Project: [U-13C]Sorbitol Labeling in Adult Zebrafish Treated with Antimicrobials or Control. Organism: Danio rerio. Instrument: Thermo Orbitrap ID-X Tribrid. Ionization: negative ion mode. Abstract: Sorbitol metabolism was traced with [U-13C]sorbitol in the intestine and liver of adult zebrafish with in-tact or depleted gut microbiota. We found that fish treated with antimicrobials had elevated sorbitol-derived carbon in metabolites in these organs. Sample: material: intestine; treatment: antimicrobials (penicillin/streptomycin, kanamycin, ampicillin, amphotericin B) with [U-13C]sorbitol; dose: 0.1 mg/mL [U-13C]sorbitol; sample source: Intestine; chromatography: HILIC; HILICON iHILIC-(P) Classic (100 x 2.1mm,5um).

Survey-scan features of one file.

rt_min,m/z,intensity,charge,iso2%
5.29,422.144,8.6e3,-,-
5.29,226.998,4.7e3,-,-
5.31,199.044,6.7e3,-,-
5.32,285.095,6.8e4,1,-
5.32,152.002,2.4e4,-,-
5.32,258.075,1.6e4,1,30
5.32,285.081,8.6e3,-,-
5.32,238.075,7.0e3,-,-
5.32,282.119,5.6e3,-,-
5.32,283.266,5.3e3,-,-
5.32,336.112,4.9e3,-,-
5.33,101.025,1.4e5,-,-
5.33,222.099,9.6e4,1,-
5.33,320.117,9.8e3,1,-
5.33,201.113,7.3e3,-,-
5.33,238.077,4.7e3,-,-
5.34,217.083,7.3e3,-,-
5.34,157.125,5.3e3,-,-
5.35,103.040,4.5e4,-,-
5.35,364.052,5.4e3,-,-
5.35,203.103,4.7e3,-,-
5.35,201.115,4.2e3,-,-
5.37,189.078,8.5e3,1,-
5.37,211.097,5.8e3,-,-
5.37,353.163,4.3e3,2,-
5.38,308.118,3.7e4,1,9
5.38,284.082,1.6e4,-,-
5.38,286.088,1.1e4,-,-
5.38,346.133,1.0e4,1,-
5.38,522.147,6.7e3,1,-
5.38,162.984,5.9e3,-,-
5.38,116.036,5.3e3,-,-
5.39,189.077,2.0e4,1,-
5.40,127.077,1.3e5,1,-
5.40,199.098,1.8e4,1,-
5.40,351.178,1.2e4,-,-
5.40,116.035,8.8e3,-,-
5.40,243.124,6.0e3,-,-
5.40,226.075,4.5e3,-,-
5.41,392.157,1.1e4,1,-
5.41,187.110,8.5e3,-,-
5.41,130.093,5.4e3,-,-
5.42,221.088,5.4e3,-,-
5.42,145.014,5.4e3,-,-
5.42,266.088,4.2e3,-,-
5.43,199.099,9.0e3,-,-
5.44,191.020,1.8e5,1,1
5.44,223.094,4.0e3,-,-
5.45,281.109,6.3e3,-,-
5.45,270.104,5.7e3,-,-
5.46,121.031,2.9e4,-,-
5.46,71.014,7.3e3,-,-
5.46,350.128,5.1e3,-,-
5.47,129.020,8.2e4,1,-
5.47,116.072,4.1e3,-,-
5.48,242.079,1.4e5,1,-
5.48,302.100,1.7e4,1,-
5.48,145.051,1.4e4,-,-
5.48,223.098,9.6e3,1,-
5.49,120.038,2.4e4,-,-
5.49,100.040,1.3e4,-,-
5.49,318.102,1.2e4,1,-
5.49,179.108,6.5e3,-,-
5.49,105.018,4.6e3,-,-
5.49,254.974,4.4e3,-,-
5.50,142.051,6.7e3,-,-
5.50,405.251,5.8e3,1,-
5.51,162.984,4.2e3,-,-
5.52,280.105,1.6e5,-,-
5.52,121.032,7.1e4,-,-
5.52,280.978,4.5e3,-,-
5.53,120.038,2.3e4,-,-
5.54,101.025,1.6e5,-,-
5.54,79.957,7.4e3,-,-
5.55,221.088,5.7e3,-,-
5.56,346.082,8.9e4,1,2
5.56,281.107,8.4e3,-,-
5.56,164.073,5.2e3,-,-
5.57,223.094,6.4e3,1,-
5.58,79.957,1.4e4,-,-
5.58,247.093,7.3e3,-,-
5.58,151.045,6.6e3,-,-
5.58,104.021,4.5e3,-,-
5.59,328.045,6.9e3,-,-
5.59,133.015,5.6e3,-,-
5.60,181.036,1.0e4,-,-
5.60,231.123,5.1e3,-,-
5.61,144.030,1.2e4,-,-
5.61,281.109,6.3e3,-,-
5.62,175.025,4.7e4,1,-
5.62,202.072,6.4e3,-,-
5.63,101.025,1.5e5,-,-
5.63,126.020,5.1e3,-,-
5.63,399.273,4.2e3,1,-
5.64,147.030,7.2e3,-,-
5.64,202.121,4.7e3,-,-
5.64,133.016,4.7e3,-,-
5.65,187.109,3.0e4,1,-
5.66,120.038,3.0e4,-,-
5.67,306.102,5.8e4,1,3
5.67,102.056,2.8e4,-,-
5.67,221.086,1.5e4,-,-
5.68,323.118,7.6e3,-,-
5.68,160.935,7.2e3,-,-
5.69,151.061,2.4e4,-,-
5.69,283.114,4.8e3,-,-
5.70,114.936,1.2e4,-,-
5.70,202.072,4.8e3,-,-
5.70,188.101,4.3e3,-,-
5.70,350.128,4.2e3,-,-
5.71,121.032,1.7e5,-,-
5.71,187.098,1.1e5,1,-
5.71,322.115,1.0e5,-,-
5.71,105.017,7.6e4,-,-
5.71,138.987,5.4e3,-,-
5.72,104.021,2.3e4,-,-
5.72,165.038,7.4e3,-,-
5.74,182.989,1.0e5,-,-
5.74,120.035,2.2e4,-,-
5.74,96.970,9.7e3,-,-
5.74,371.266,9.4e3,1,-
5.74,223.092,7.3e3,-,-
5.75,101.025,1.2e5,-,-
5.75,202.120,3.6e4,1,8
5.75,174.956,1.6e4,-,-
5.75,264.145,5.6e3,1,-
5.75,121.030,5.0e3,-,-
5.76,202.072,5.8e3,-,-
5.76,100.041,5.3e3,-,-
5.76,221.093,4.7e3,-,-
5.77,179.056,1.3e5,1,1
5.78,146.046,7.0e4,1,66
5.78,189.041,5.5e4,1,-
5.78,75.009,2.2e4,-,-
5.79,165.038,6.8e3,-,-
5.79,147.030,6.2e3,-,-
5.79,132.868,6.2e3,-,-
5.79,239.059,4.7e3,-,-
5.80,125.900,1.2e4,1,-
5.80,156.998,5.1e3,-,-
5.80,256.236,4.7e3,-,-
5.82,147.030,9.4e3,-,-
5.82,146.025,6.7e3,-,-
5.82,215.042,4.5e3,-,-
5.83,121.031,1.5e5,1,-
5.83,94.981,5.2e4,-,-
5.83,73.030,4.3e4,-,-
5.83,148.063,4.0e4,-,-
5.83,203.020,1.9e4,1,-
5.83,531.300,9.0e3,1,-
5.83,140.010,7.4e3,-,-
5.84,105.017,4.0e4,-,-
5.84,156.001,6.4e3,-,-
5.84,159.066,4.2e3,-,-
5.85,255.233,3.6e4,-,-
5.85,101.061,7.2e3,-,-
5.85,116.928,5.0e3,-,-
5.86,259.069,5.7e3,-,-
5.87,270.102,1.5e4,-,-
5.87,147.030,7.8e3,-,-
5.88,151.043,5.9e3,1,-
5.89,256.060,1.6e5,1,17
5.89,226.996,1.3e4,1,-
5.89,172.957,4.5e3,-,-
5.90,244.031,4.2e3,-,-
5.91,215.083,3.8e4,1,-
5.91,369.134,5.3e3,-,-
5.91,169.098,4.3e3,-,-
5.93,118.993,4.7e3,-,-
5.94,119.037,1.3e4,-,-
5.94,230.046,8.5e3,-,-
5.94,285.085,5.7e3,-,-
6.00,150.056,6.3e3,-,-
6.04,253.093,6.9e4,1,-
6.04,146.966,4.1e4,-,-
6.04,146.082,4.0e4,-,-
6.04,193.072,2.1e4,1,-
6.07,157.123,2.5e4,-,-
6.07,158.061,1.6e4,1,-
6.08,196.073,1.1e5,-,-
6.10,125.900,1.3e4,-,-
6.10,99.020,6.0e3,-,-
6.10,214.065,6.0e3,-,-
6.11,130.087,5.1e4,-,-
6.11,171.066,1.3e4,-,-
6.12,112.052,1.3e4,-,-
6.12,119.038,8.3e3,-,-
6.12,124.040,4.1e3,-,-
6.14,196.059,7.3e3,-,-
6.14,357.251,5.4e3,1,-
6.14,117.020,4.9e3,-,-
6.15,148.044,4.0e4,-,-
6.15,196.060,4.8e3,-,-
6.16,157.037,4.1e4,-,-
6.17,115.059,4.8e4,-,-
6.17,99.020,4.2e3,-,-
6.18,118.993,8.0e3,-,-
6.20,89.025,1.7e5,-,-
6.21,89.025,1.7e5,-,-
6.21,124.991,1.1e4,-,-
6.25,128.035,2.3e4,1,-
6.25,157.038,4.7e3,-,-
6.27,121.031,5.8e4,-,-
6.27,198.074,1.0e4,-,-
6.30,198.076,6.6e3,-,-
6.31,179.057,6.6e3,-,-
6.31,212.059,4.1e3,-,-
6.32,80.917,1.2e5,-,-
6.32,254.017,7.0e3,-,-
6.32,101.025,6.3e3,-,-
6.34,157.125,4.5e3,-,-
6.35,78.919,1.3e5,-,-
6.36,80.917,1.4e5,-,-
6.36,147.030,4.9e3,-,-
6.37,169.849,1.3e4,-,-
6.37,167.851,9.5e3,-,-
6.38,78.919,1.3e5,-,-
6.38,140.919,6.1e3,-,-
6.38,142.917,5.7e3,-,-
6.39,80.917,1.4e5,-,-
6.39,119.037,1.2e4,-,-
6.41,78.919,1.3e5,-,-
6.41,322.115,2.5e4,1,-
6.43,121.031,4.7e4,-,-
6.43,302.007,5.2e3,-,-
6.43,300.009,5.1e3,-,-
6.44,283.078,2.3e4,-,-
6.44,197.076,1.2e4,-,-
6.44,134.028,5.2e3,-,-
6.45,259.068,6.8e3,-,-
6.45,351.102,6.1e3,-,-
6.45,144.066,4.9e3,-,-
6.47,293.176,1.3e4,-,-
6.48,173.093,5.6e3,-,-
6.48,309.108,4.8e3,-,-
6.48,178.815,4.7e3,-,-
6.48,256.059,4.7e3,-,-
6.49,280.103,4.3e3,-,-
6.50,80.917,9.5e4,-,-
6.51,189.040,2.1e4,1,-
6.51,316.003,6.8e3,1,95
6.52,78.919,7.3e4,-,-
6.52,146.046,2.0e4,-,-
6.52,115.040,5.2e3,-,-
6.52,116.935,4.3e3,-,-
6.53,116.072,1.7e5,-,-
6.54,248.151,6.9e4,1,-
6.55,78.919,5.7e4,-,-
6.55,174.113,7.4e3,-,-
6.56,155.002,1.6e5,-,-
6.57,162.982,3.5e4,-,-
6.57,284.062,1.1e4,-,-
6.62,120.038,2.3e4,-,-
6.62,88.040,7.4e3,-,-
6.63,116.035,9.4e4,1,-
6.63,236.078,7.9e4,1,-
6.63,296.099,9.7e3,1,-
6.63,274.051,9.0e3,-,-
6.63,143.107,5.1e3,-,-
6.64,299.074,1.5e5,1,1
6.64,289.177,4.6e4,1,-
6.64,272.054,3.4e4,-,-
6.64,202.079,8.4e3,-,-
6.64,187.072,4.5e3,-,-
6.67,121.032,1.8e4,-,-
6.68,166.037,7.3e3,-,-
6.69,111.020,5.4e3,-,-
6.70,89.025,1.7e5,-,-
6.72,119.037,9.2e3,-,-
6.72,223.139,4.3e3,-,-
6.74,187.087,7.7e3,-,-
6.74,221.122,4.4e3,-,-
6.75,116.036,7.2e4,-,-
6.75,147.030,1.1e4,-,-
6.76,146.082,3.1e4,-,-
6.76,181.072,2.0e4,1,-
6.76,249.084,4.2e3,-,-
6.76,353.133,4.1e3,-,-
6.77,220.119,9.3e4,1,1
6.77,247.113,5.9e4,1,1
6.77,225.066,4.7e4,-,-
6.77,383.177,4.2e4,-,-
6.77,186.089,3.7e4,-,-
6.77,382.181,8.4e3,-,-
6.77,301.085,4.1e3,-,-
6.78,138.023,7.0e4,-,-
6.79,165.039,4.5e3,-,-
6.80,409.166,1.2e4,1,-
6.81,305.018,4.4e3,-,-
6.82,269.016,6.7e3,-,-
6.83,267.018,6.2e3,-,-
6.84,120.038,1.9e4,-,-
6.84,112.052,9.1e3,-,-
6.87,125.900,1.8e4,-,-
6.89,89.025,1.7e5,-,-
6.89,252.074,1.3e5,1,-
6.89,284.062,6.0e3,-,-
6.90,120.038,2.3e4,-,-
6.90,315.069,6.8e3,1,-
6.91,123.902,6.0e4,-,-
6.92,94.981,3.0e4,-,-
6.92,531.300,7.4e3,1,-
6.93,103.040,3.6e4,-,-
6.93,117.019,1.1e4,-,-
6.93,96.969,6.5e3,-,-
6.94,116.072,2.8e4,-,-
6.94,80.917,2.2e4,-,-
6.94,142.020,1.9e4,-,-
6.94,156.991,1.9e4,1,-
6.94,75.009,8.8e3,-,-
6.94,204.124,8.7e3,-,-
6.94,129.056,6.7e3,1,-
6.95,68.996,3.1e4,-,-
6.95,218.139,1.2e4,1,-
6.95,116.934,6.2e3,-,-
6.95,127.015,5.0e3,-,-
6.96,89.025,1.7e5,-,-
6.96,217.003,5.6e4,1,-
6.96,423.162,9.0e3,-,-
6.96,121.029,4.8e3,-,-
6.96,226.996,4.8e3,-,-
6.96,244.067,4.4e3,-,-
6.97,483.183,2.0e4,1,5
6.97,337.044,1.3e4,-,-
6.97,201.025,8.7e3,-,-
6.97,147.946,5.8e3,-,-
6.97,238.093,5.4e3,-,-
6.98,322.114,4.8e3,-,-
6.99,114.936,1.4e4,-,-
6.99,83.025,1.2e4,-,-
6.99,459.139,4.7e3,1,34
7.00,146.966,3.6e4,-,-
7.00,486.158,1.2e4,1,-
7.00,127.051,7.5e3,-,-
7.00,301.089,5.3e3,-,-
7.01,248.973,7.2e3,-,-
7.02,254.015,8.9e3,1,-
7.03,101.024,4.4e4,-,-
7.03,105.019,1.1e4,-,-
7.03,253.092,7.9e3,1,-
7.03,243.009,6.7e3,-,-
7.03,267.098,6.5e3,1,-
7.04,141.020,1.2e4,-,-
7.05,313.114,9.7e3,1,-
7.06,260.980,4.9e3,-,-
7.07,101.025,1.1e5,1,-
7.07,125.900,2.4e4,-,-
7.09,85.030,5.2e3,-,-
7.09,258.982,4.6e3,-,-
7.10,71.014,8.5e4,-,-
7.10,262.069,9.0e3,1,-
7.12,180.069,7.5e3,-,-
7.13,125.900,1.7e4,-,-
7.13,163.041,7.2e3,-,-
7.14,125.025,4.9e3,-,-
7.15,360.131,1.3e5,1,1
7.15,383.123,7.4e3,-,-
7.16,71.014,1.1e5,1,-
7.16,102.057,1.0e5,-,-
7.16,87.009,3.1e4,-,-
7.16,243.055,1.3e4,1,21
7.16,262.072,5.0e3,-,-
7.16,94.981,4.5e3,-,-
7.17,359.120,2.3e4,-,-
7.17,152.996,1.4e4,-,-
7.17,85.029,7.6e3,-,-
7.17,117.020,4.8e3,-,-
7.18,102.056,1.1e5,-,-
7.18,71.014,1.1e5,-,-
7.18,240.080,1.6e4,1,19
7.18,180.070,9.5e3,-,-
7.18,293.049,5.6e3,-,-
7.18,282.119,4.7e3,-,-
7.19,367.106,1.0e4,-,-
7.19,89.026,6.5e3,-,-
7.19,321.080,5.9e3,-,-
7.19,90.028,4.4e3,-,-
7.20,120.038,1.2e4,-,-
7.20,125.024,6.2e3,-,-
7.20,152.997,5.4e3,-,-
7.21,214.067,4.5e3,-,-
7.22,115.051,8.8e3,-,-
7.22,215.027,5.5e3,-,-
7.23,214.065,6.6e3,-,-
7.24,127.897,5.3e3,-,-
7.24,149.047,4.7e3,-,-
7.25,105.019,2.9e4,-,-
7.25,215.038,9.8e3,-,-
7.25,180.072,4.1e3,-,-
7.26,123.902,8.5e4,-,-
7.29,164.035,4.2e3,-,-
7.30,180.030,2.4e4,1,-
7.30,119.947,1.1e4,-,-
7.32,92.928,1.3e4,-,-
7.32,189.088,5.9e3,-,-
7.33,88.041,6.1e4,1,-
7.33,217.035,6.3e3,-,-
7.33,118.993,5.1e3,-,-
7.33,83.025,5.0e3,-,-
7.34,125.900,3.5e4,-,-
